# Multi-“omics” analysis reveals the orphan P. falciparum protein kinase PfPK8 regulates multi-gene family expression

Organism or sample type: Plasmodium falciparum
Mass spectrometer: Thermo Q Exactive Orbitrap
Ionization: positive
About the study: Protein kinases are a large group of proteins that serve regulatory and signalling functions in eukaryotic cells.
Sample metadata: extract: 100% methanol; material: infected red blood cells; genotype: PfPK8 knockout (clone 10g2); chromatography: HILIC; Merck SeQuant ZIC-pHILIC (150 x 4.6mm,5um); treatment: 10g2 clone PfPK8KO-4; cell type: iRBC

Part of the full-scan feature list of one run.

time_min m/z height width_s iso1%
14.94 352.125 2.3e5 5 -
14.96 446.119 1.1e6 10 -
14.96 409.122 4.1e5 7 -
14.97 331.254 1.1e6 91 44
14.97 436.746 8.7e5 19 51
14.97 251.164 5.4e5 8 -
14.97 468.101 4.0e5 8 -
14.97 339.252 3.8e5 9 -
14.97 299.713 3.6e5 6 -
14.97 302.146 1.2e5 7 -
14.99 101.071 9.7e5 11 -
14.99 413.288 7.0e5 126 -
14.99 330.143 6.2e5 7 -
14.99 177.127 4.9e5 799 -
14.99 114.055 2.5e5 7 -
14.99 111.044 2.2e5 14 -
14.99 285.035 2.2e5 6 -
14.99 441.343 2.1e5 8 -
15.00 304.162 7.0e5 12 -
15.00 177.100 5.8e5 12 -
15.00 130.058 5.6e5 9 -
15.00 348.257 4.7e5 47 42
15.00 169.058 4.2e5 8 -
15.00 526.373 2.9e5 22 -
15.00 302.565 2.3e5 12 -
15.02 147.092 1.1e6 11 -
15.02 519.113 7.7e5 9 27
15.02 471.375 5.2e5 204 -
15.02 293.146 4.6e5 7 -
15.02 147.126 3.3e5 8 -
15.04 349.265 3.3e5 17 -
15.04 614.139 3.1e5 8 -
15.05 323.145 4.6e5 12 -
15.05 130.063 3.3e5 10 -
15.05 353.193 2.6e5 10 -
15.05 351.251 2.0e5 11 -
15.05 671.089 1.7e5 7 -
15.07 250.119 4.2e5 656 -
15.07 276.119 4.1e5 13 -
15.07 813.684 3.8e5 43 62
